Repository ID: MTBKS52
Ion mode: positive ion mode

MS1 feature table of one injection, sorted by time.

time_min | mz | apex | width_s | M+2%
6.06 | 660.209 | 3.5e1 | 5 | -
6.06 | 823.333 | 8.1e0 | 4 | -
6.08 | 690.215 | 3.8e1 | 2 | -
6.08 | 828.293 | 7.1e0 | 3 | -
6.09 | 111.981 | 1.2e1 | 4 | -
6.09 | 102.094 | 6.1e0 | 5 | -
6.10 | 207.069 | 7.7e0 | 7 | -
6.11 | 671.209 | 2.9e1 | 5 | -
6.11 | 691.208 | 1.4e1 | 4 | -
6.11 | 867.210 | 1.1e1 | 3 | -
6.11 | 114.979 | 9.1e0 | 5 | -
6.11 | 100.511 | 1.3e1 | 5 | -
6.14 | 115.965 | 1.8e1 | 2 | -
6.14 | 493.143 | 9.1e0 | 9 | -
6.14 | 117.937 | 7.1e0 | 3 | -
6.15 | 145.933 | 1.2e1 | 4 | -
6.16 | 111.524 | 1.0e1 | 8 | -
6.16 | 114.968 | 1.0e1 | 4 | -
6.18 | 159.971 | 1.4e1 | 5 | -
6.18 | 143.956 | 1.0e1 | 7 | -
6.19 | 100.508 | 1.7e1 | 4 | -
6.19 | 159.964 | 1.3e1 | 4 | -
6.20 | 130.014 | 1.1e1 | 5 | -
6.20 | 236.947 | 6.1e0 | 4 | -
6.21 | 558.165 | 2.5e1 | 5 | -
6.22 | 139.997 | 1.4e1 | 2 | -
6.22 | 111.520 | 1.1e1 | 6 | -
6.22 | 110.022 | 2.0e1 | 14 | -
6.22 | 115.964 | 1.6e1 | 3 | -
6.24 | 241.886 | 1.0e1 | 5 | -
6.25 | 158.002 | 1.1e1 | 6 | -
6.25 | 143.042 | 6.1e0 | 5 | -
6.27 | 559.198 | 8.1e0 | 4 | -
6.27 | 509.152 | 2.0e1 | 3 | -
6.29 | 186.960 | 4.8e1 | 18 | -
6.29 | 301.254 | 4.6e1 | 3 | -
6.29 | 159.968 | 1.8e1 | 5 | -
6.30 | 714.290 | 3.7e1 | 7 | -
6.31 | 715.304 | 2.3e1 | 3 | -
6.31 | 130.010 | 8.1e0 | 9 | -
6.32 | 110.018 | 2.0e1 | 16 | -
6.32 | 139.989 | 1.3e1 | 7 | -
6.33 | 112.519 | 6.8e0 | 4 | -
6.35 | 478.154 | 2.8e1 | 5 | -
6.36 | 143.965 | 9.1e0 | 6 | -
6.36 | 699.341 | 5.1e0 | 4 | -
6.37 | 418.091 | 1.9e1 | 5 | -
6.38 | 802.242 | 4.7e1 | 4 | -
6.38 | 874.183 | 4.4e1 | 5 | -
6.38 | 779.248 | 3.4e1 | 6 | -
6.38 | 810.274 | 3.4e1 | 3 | -
6.38 | 845.224 | 7.1e0 | 5 | -
6.39 | 281.229 | 3.4e1 | 4 | -
6.39 | 417.086 | 2.7e1 | 4 | -
6.39 | 807.701 | 1.2e1 | 4 | -
6.40 | 177.059 | 3.7e1 | 5 | -
6.40 | 255.217 | 2.9e1 | 5 | -
6.40 | 158.001 | 1.6e1 | 6 | -
6.40 | 139.980 | 1.3e1 | 4 | -
6.40 | 892.207 | 6.7e0 | 4 | -
6.41 | 521.278 | 8.1e0 | 4 | -
6.41 | 437.587 | 6.1e0 | 3 | -
6.44 | 184.987 | 1.0e1 | 5 | -
6.44 | 315.237 | 9.1e0 | 5 | -
6.44 | 112.517 | 5.9e0 | 4 | -
6.45 | 112.015 | 2.8e1 | 5 | -
6.45 | 166.089 | 1.4e1 | 3 | -
6.45 | 158.006 | 1.2e1 | 5 | -
6.46 | 111.984 | 2.1e1 | 4 | -
6.46 | 145.929 | 1.3e1 | 7 | -
6.47 | 169.980 | 2.5e1 | 3 | -
6.47 | 137.983 | 6.1e0 | 4 | -
6.48 | 111.524 | 1.2e1 | 6 | -
6.49 | 143.042 | 6.1e0 | 4 | -
6.50 | 112.958 | 1.2e1 | 7 | -
6.51 | 241.890 | 1.4e1 | 9 | -
6.51 | 791.288 | 8.1e0 | 4 | -
6.52 | 699.212 | 8.1e0 | 5 | -
6.53 | 186.961 | 4.8e1 | 8 | -
6.53 | 102.097 | 7.1e0 | 4 | -
6.55 | 111.984 | 1.7e1 | 5 | -
6.55 | 761.214 | 1.0e1 | 4 | -
6.55 | 112.959 | 9.1e0 | 5 | -
6.55 | 303.896 | 7.1e0 | 5 | -
6.56 | 159.963 | 1.5e1 | 6 | -
6.56 | 201.006 | 1.0e1 | 5 | -
6.56 | 147.971 | 6.1e0 | 4 | -
6.57 | 139.994 | 1.7e1 | 12 | -
6.57 | 184.985 | 1.0e1 | 3 | -
6.57 | 130.011 | 8.1e0 | 8 | -
6.57 | 100.017 | 6.0e0 | 3 | -
6.59 | 117.934 | 8.1e0 | 3 | -
6.59 | 113.018 | 8.1e0 | 4 | -
6.59 | 112.519 | 6.8e0 | 7 | -
6.60 | 567.317 | 3.8e1 | 6 | -
6.60 | 301.259 | 2.3e1 | 4 | -
6.60 | 303.885 | 1.3e1 | 8 | -
6.60 | 315.233 | 3.5e1 | 3 | -
6.60 | 800.301 | 3.0e1 | 3 | -
6.61 | 111.520 | 1.4e1 | 10 | -
6.63 | 764.420 | 1.3e1 | 4 | -
6.63 | 145.937 | 1.0e1 | 3 | -
6.63 | 127.041 | 5.1e0 | 7 | -
6.64 | 115.970 | 1.8e1 | 9 | -
6.66 | 100.509 | 1.6e1 | 5 | -
6.66 | 169.981 | 2.2e1 | 6 | -
6.67 | 141.002 | 7.7e0 | 5 | -
6.68 | 171.995 | 2.1e1 | 6 | -
6.69 | 1461.463 | 9.8e0 | 6 | -
6.70 | 159.962 | 1.5e1 | 6 | -
6.70 | 301.250 | 1.2e1 | 3 | -
6.71 | 159.119 | 9.1e0 | 4 | -
6.72 | 100.014 | 7.1e0 | 8 | -
6.73 | 241.889 | 1.8e1 | 5 | -
6.73 | 558.156 | 6.6e0 | 3 | -
6.75 | 112.017 | 3.8e1 | 54 | -
6.75 | 158.006 | 1.7e1 | 4 | -
6.75 | 145.929 | 1.3e1 | 7 | -
6.75 | 111.518 | 9.1e0 | 4 | -
6.77 | 110.020 | 1.9e1 | 11 | -
6.77 | 303.893 | 8.1e0 | 6 | -
6.77 | 113.016 | 7.1e0 | 6 | -
6.77 | 895.268 | 7.1e0 | 5 | -
6.78 | 115.964 | 1.9e1 | 4 | -
6.79 | 154.994 | 2.0e1 | 2 | -
6.79 | 159.970 | 1.2e1 | 7 | -
6.79 | 843.251 | 5.1e0 | 4 | -
6.81 | 156.968 | 1.3e1 | 7 | -
6.83 | 791.251 | 1.0e1 | 4 | -
6.83 | 142.995 | 6.1e0 | 3 | -
6.84 | 112.961 | 1.6e1 | 16 | -
6.84 | 142.966 | 6.6e0 | 4 | -
6.86 | 130.010 | 1.2e1 | 12 | -
6.86 | 125.977 | 5.1e0 | 4 | -
6.87 | 111.521 | 1.6e1 | 8 | -
6.87 | 115.968 | 1.5e1 | 5 | -
6.87 | 236.936 | 8.1e0 | 5 | -
6.90 | 110.018 | 2.4e1 | 4 | -
6.90 | 303.888 | 1.1e1 | 6 | -
6.91 | 100.510 | 1.8e1 | 14 | -
6.92 | 113.015 | 7.1e0 | 8 | -
6.93 | 112.017 | 4.0e1 | 15 | -
6.94 | 160.970 | 5.1e0 | 8 | -
6.95 | 111.518 | 1.0e1 | 5 | -
6.96 | 154.992 | 2.4e1 | 7 | -
6.97 | 600.303 | 1.9e1 | 5 | -
6.98 | 822.232 | 8.1e0 | 3 | -
6.98 | 125.969 | 5.1e0 | 3 | -
6.99 | 145.930 | 1.2e1 | 5 | -
6.99 | 130.006 | 8.1e0 | 5 | -
6.99 | 1461.924 | 7.1e0 | 7 | -
7.00 | 156.968 | 1.7e1 | 6 | -
7.00 | 126.963 | 8.1e0 | 3 | -
7.01 | 115.966 | 1.8e1 | 7 | -
7.01 | 158.009 | 1.7e1 | 8 | -
7.01 | 114.973 | 1.1e1 | 4 | -
7.04 | 599.315 | 2.3e1 | 3 | -
7.04 | 601.338 | 1.3e1 | 6 | -
7.05 | 714.075 | 9.1e0 | 4 | -
7.05 | 138.978 | 5.3e0 | 4 | -
7.05 | 839.259 | 5.1e0 | 6 | -
7.06 | 199.990 | 8.1e0 | 10 | -
7.07 | 333.088 | 1.1e1 | 5 | -
7.08 | 100.510 | 1.4e1 | 2 | -
7.08 | 159.968 | 1.3e1 | 2 | -
7.08 | 117.963 | 1.1e1 | 3 | -
7.09 | 102.014 | 8.1e0 | 7 | -
7.11 | 149.955 | 9.1e0 | 6 | -
7.12 | 713.370 | 3.9e1 | 4 | -
7.12 | 111.518 | 1.3e1 | 6 | -
7.13 | 360.276 | 2.9e1 | 4 | -
7.13 | 505.356 | 1.1e1 | 5 | -
7.13 | 100.012 | 6.1e0 | 4 | -
7.13 | 112.959 | 6.1e0 | 4 | -
7.14 | 365.146 | 4.0e1 | 5 | -
7.14 | 149.135 | 4.0e1 | 6 | -
7.14 | 352.231 | 2.8e1 | 5 | -
7.14 | 159.122 | 1.5e1 | 5 | -
7.14 | 135.112 | 8.6e0 | 3 | -
7.14 | 112.517 | 6.1e0 | 5 | -
7.15 | 385.159 | 4.5e1 | 4 | -
7.15 | 241.884 | 1.7e1 | 9 | -
7.15 | 362.143 | 1.1e1 | 2 | -
7.15 | 171.116 | 8.1e0 | 5 | -
7.15 | 391.160 | 6.1e0 | 5 | -
7.16 | 497.147 | 2.3e1 | 6 | -
7.16 | 133.104 | 8.3e0 | 4 | -
7.18 | 100.508 | 1.6e1 | 7 | -
7.19 | 661.277 | 2.1e1 | 3 | -
7.19 | 182.977 | 1.8e1 | 7 | -
7.19 | 112.521 | 1.0e1 | 7 | -
7.23 | 149.136 | 1.1e1 | 3 | -
7.24 | 149.950 | 6.2e0 | 5 | -
7.26 | 319.996 | 1.7e1 | 3 | -
7.26 | 154.996 | 1.7e1 | 3 | -
7.26 | 143.963 | 1.6e1 | 3 | -
7.26 | 241.890 | 1.5e1 | 6 | -
7.27 | 169.982 | 1.9e1 | 3 | -
7.28 | 201.016 | 8.8e0 | 7 | -
7.29 | 110.019 | 2.7e1 | 33 | -
